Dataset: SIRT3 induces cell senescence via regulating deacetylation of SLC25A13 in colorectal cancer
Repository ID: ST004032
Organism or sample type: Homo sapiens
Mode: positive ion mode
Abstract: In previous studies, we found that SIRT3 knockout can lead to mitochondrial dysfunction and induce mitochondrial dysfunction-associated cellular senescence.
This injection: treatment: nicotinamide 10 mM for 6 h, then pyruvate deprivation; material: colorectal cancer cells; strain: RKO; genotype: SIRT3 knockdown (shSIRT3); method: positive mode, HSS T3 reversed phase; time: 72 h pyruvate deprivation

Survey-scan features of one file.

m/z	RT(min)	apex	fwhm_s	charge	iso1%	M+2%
673.5242	11.93	5.1e5	39	-	-	-
538.3840	11.93	4.5e5	19	-	-	-
536.4046	11.93	3.9e5	19	-	-	-
379.3523	11.93	3.9e5	25	-	-	-
770.5033	11.93	3.5e5	7	-	-	-
776.5158	11.93	3.2e5	19	-	-	-
540.4436	11.93	2.6e5	7	-	-	-
96.8408	11.95	1.2e6	10	-	-	-
294.7682	11.95	8.5e5	4	-	-	-
440.2747	11.95	8.0e5	5	-	-	-
406.7455	11.95	5.3e5	6	-	-	-
497.3411	11.95	4.4e5	15	-	-	-
354.3346	11.96	1.2e6	13	-	-	-
129.1269	11.96	7.5e5	4	-	-	-
498.3530	11.96	4.9e5	5	-	-	-
151.1304	11.96	3.6e5	13	-	-	-
413.3215	11.96	3.4e5	10	-	-	-
170.0956	11.98	2.6e6	4	-	-	-
509.3770	11.98	1.4e6	20	-	-	-
336.3241	11.98	5.5e5	13	-	-	-
322.1886	11.98	5.3e5	4	-	-	-
546.3436	11.98	4.0e5	4	-	-	-
209.1526	11.98	3.7e5	4	-	-	-
86.9508	11.98	3.0e5	19	-	-	-
139.1111	11.98	2.8e5	8	-	-	-
407.3832	11.99	2.6e6	5	1	18	-
227.1993	11.99	1.2e6	5	-	-	-
195.1006	11.99	8.3e5	4	-	-	-
278.6081	11.99	8.1e5	12	-	-	-
277.2147	11.99	6.8e5	5	-	-	-
436.2798	11.99	5.0e5	12	-	-	-
141.9580	11.99	3.5e5	10	-	-	-
568.4539	12.00	3.2e6	4	1	41	-
466.2903	12.00	2.4e6	5	-	-	-
430.8858	12.00	2.2e6	4	-	-	-
432.8829	12.00	1.7e6	4	-	-	-
500.2719	12.00	1.3e6	4	-	-	-
428.8888	12.00	1.2e6	4	-	-	-
542.3189	12.00	9.8e5	6	-	-	-
590.3185	12.00	6.2e5	3	-	-	-
209.1890	12.00	5.4e5	4	-	-	-
493.3741	12.00	4.9e5	11	-	-	-
253.2148	12.00	3.1e5	13	-	-	-
706.5822	12.00	3.1e5	5	-	-	-
301.2146	12.00	2.8e5	5	-	-	-
508.3736	12.02	4.7e6	21	-	-	-
309.7732	12.02	8.2e5	4	-	-	-
320.2541	12.02	7.2e5	4	-	-	-
330.2440	12.02	6.9e5	4	-	-	-
315.0431	12.02	6.3e5	9	-	-	-
299.2564	12.02	6.2e5	6	-	-	-
228.1946	12.02	6.1e5	14	-	-	-
79.8404	12.02	5.0e5	7	-	-	-
496.4178	12.02	4.1e5	5	-	-	-
78.3902	12.02	3.0e5	25	-	-	-
796.5754	12.02	2.8e5	12	-	-	-
538.4202	12.02	2.7e5	10	-	-	-
178.0676	12.03	7.0e5	4	-	-	-
317.0404	12.03	4.9e5	10	-	-	-
399.3559	12.05	8.9e5	5	-	-	-
677.5478	12.05	3.5e5	9	-	-	-
223.9871	12.06	4.7e6	4	-	-	-
110.5216	12.06	2.4e6	21	-	-	-
408.2550	12.06	1.0e6	9	-	-	-
393.7380	12.06	9.3e5	15	-	-	-
195.9925	12.06	7.7e5	4	-	-	-
138.9946	12.06	7.4e5	8	-	-	-
94.0451	12.06	6.3e5	19	-	-	-
798.5340	12.06	6.0e5	11	-	-	-
97.5144	12.06	5.4e5	21	-	-	-
226.1789	12.06	5.3e5	7	-	-	-
770.5036	12.06	4.4e5	5	-	-	-
690.4103	12.06	3.7e5	4	-	-	-
89.5068	12.08	2.5e6	20	-	-	-
205.0161	12.08	2.4e6	21	-	-	-
109.0222	12.08	1.9e6	20	-	-	-
289.1370	12.08	7.9e5	5	-	-	-
330.8025	12.08	7.5e5	4	-	-	-
163.9897	12.08	5.0e5	10	-	-	-
421.2630	12.08	4.8e5	7	-	-	-
379.7224	12.08	4.3e5	16	-	-	-
97.0648	12.08	3.2e5	13	-	-	-
723.5360	12.08	3.0e5	9	-	-	-
415.2594	12.08	3.0e5	12	-	-	-
158.1532	12.09	5.3e5	11	-	-	-
566.3183	12.09	5.3e5	6	-	-	-
112.5192	12.11	4.6e5	6	-	-	-
153.9926	12.11	2.6e5	9	-	-	-
149.0226	12.12	2.7e6	5	-	-	-
407.7534	12.12	2.0e6	9	-	-	-
392.2520	12.12	1.8e6	4	-	-	-
279.1575	12.12	1.7e6	5	-	-	-
96.8412	12.12	1.7e6	5	-	-	-
307.2613	12.12	1.2e6	5	-	-	-
111.5217	12.12	1.1e6	17	-	-	-
420.7614	12.12	7.6e5	9	-	-	-
341.3029	12.12	7.1e5	11	-	-	-
330.3046	12.12	5.1e5	4	-	-	-
158.9853	12.12	4.2e5	12	-	-	-
155.9928	12.12	3.5e5	4	-	-	-
356.2598	12.12	3.4e5	23	-	-	-
76.0396	12.12	3.4e5	23	-	-	-
257.2698	12.14	4.1e6	7	2	40	-
702.5615	12.14	2.5e6	46	-	-	-
731.6007	12.14	1.4e6	19	-	-	-
536.3683	12.14	1.2e6	23	-	-	-
513.5326	12.14	1.0e6	4	-	-	-
113.0165	12.14	8.7e5	20	-	-	-
356.2916	12.14	7.8e5	16	2	54	-
813.6790	12.14	6.4e5	16	-	-	-
464.3109	12.14	6.0e5	13	-	-	-
209.0119	12.14	5.5e5	11	-	-	-
791.5360	12.14	4.9e5	17	-	-	-
86.9508	12.14	3.2e5	8	-	-	-
584.4702	12.14	3.1e5	13	-	-	-
792.5845	12.15	2.3e6	21	-	-	-
700.4870	12.15	1.2e6	33	-	-	-
717.5560	12.15	1.1e6	38	-	-	-
542.3191	12.15	1.1e6	9	-	-	-
812.5388	12.15	9.2e5	16	1	43	-
353.7986	12.15	7.4e5	11	-	-	-
761.6111	12.15	6.6e5	7	-	-	-
263.2355	12.15	4.8e5	6	-	-	-
132.0347	12.15	4.6e5	15	-	-	-
226.0109	12.15	3.5e5	6	-	-	-
437.3566	12.15	3.5e5	8	-	-	-
77.9498	12.15	3.3e5	15	-	-	-
272.1993	12.17	3.6e6	3	-	-	-
729.5864	12.17	1.2e6	15	-	-	-
338.2735	12.17	1.1e6	12	-	-	-
296.2567	12.17	9.4e5	8	-	-	-
81.6177	12.17	9.1e5	35	-	-	-
336.7778	12.17	5.1e5	13	-	-	-
714.5376	12.17	4.8e5	11	-	-	-
650.4714	12.17	4.7e5	15	-	-	-
81.6164	12.17	4.6e5	30	-	-	-
783.6302	12.17	4.5e5	10	-	-	-
765.5562	12.17	3.2e5	21	-	-	-
342.2760	12.18	4.6e6	17	2	46	-
692.5546	12.18	3.8e6	50	-	-	-
255.2304	12.18	2.5e6	8	1	17	-
351.2812	12.18	2.4e6	17	2	55	-
329.2681	12.18	2.3e6	15	2	42	-
184.0721	12.18	2.3e6	42	-	-	-
677.4914	12.18	1.5e6	41	-	-	-
90.5069	12.18	1.2e6	12	-	-	-
156.9899	12.18	1.1e6	14	-	-	-
774.5929	12.18	1.0e6	22	1	69	-
790.5689	12.18	9.3e5	25	-	-	-
692.5171	12.18	8.2e5	18	1	22	-
237.2200	12.18	8.1e5	10	-	-	-
357.8011	12.18	7.9e5	8	-	-	-
407.3435	12.18	7.5e5	7	-	-	-
345.2813	12.18	5.3e5	9	-	-	-
749.5823	12.18	5.1e5	21	-	-	-
779.5707	12.18	4.3e5	7	-	-	-
709.5426	12.18	3.6e5	5	-	-	-
766.5325	12.19	4.7e6	22	1	50	-
324.3242	12.19	4.2e6	9	1	23	-
716.5179	12.19	3.7e6	21	-	-	-
702.5374	12.19	3.2e6	17	1	41	-
768.5847	12.19	3.0e6	42	1	48	-
84.6199	12.19	2.9e6	38	-	-	-
81.3938	12.19	2.9e6	26	-	-	-
772.5793	12.19	2.9e6	38	1	54	-
690.5023	12.19	2.6e6	18	1	38	-
586.3317	12.19	2.2e6	4	1	33	-
96.8412	12.19	1.9e6	5	-	-	-
742.5318	12.19	1.8e6	17	1	45	-
751.5398	12.19	1.6e6	19	-	-	-
84.6184	12.19	1.6e6	38	-	-	-
689.5551	12.19	1.6e6	19	-	-	-
424.2799	12.19	1.5e6	5	-	-	-
836.6083	12.19	1.4e6	19	-	-	-
81.1699	12.19	1.4e6	33	-	-	-
207.0164	12.19	1.4e6	11	-	-	-
788.5391	12.19	1.3e6	10	1	40	-
87.5104	12.19	1.3e6	21	-	-	-
313.2719	12.19	1.3e6	5	-	-	-
792.5476	12.19	1.2e6	17	1	63	-
84.2844	12.19	1.1e6	22	-	-	-
690.5381	12.19	1.1e6	17	1	42	-
753.5571	12.19	9.8e5	21	-	-	-
436.3529	12.19	9.5e5	34	-	-	-
773.6196	12.19	8.2e5	13	-	-	-
81.1685	12.19	7.8e5	40	-	-	-
121.0229	12.19	7.6e5	12	-	-	-
813.6143	12.19	7.5e5	20	-	-	-
79.8405	12.19	6.9e5	15	-	-	-
81.2814	12.19	6.0e5	20	-	-	-
78.5032	12.19	6.0e5	19	-	-	-
452.2749	12.19	5.7e5	4	-	-	-
183.0091	12.19	5.7e5	10	-	-	-
739.5052	12.19	5.4e5	7	-	-	-
78.1740	12.19	5.4e5	26	-	-	-
82.7271	12.19	5.2e5	17	-	-	-
814.6821	12.19	5.0e5	4	-	-	-
99.5122	12.19	5.0e5	10	-	-	-
842.6573	12.19	4.8e5	7	-	-	-
78.3908	12.19	4.8e5	18	-	-	-
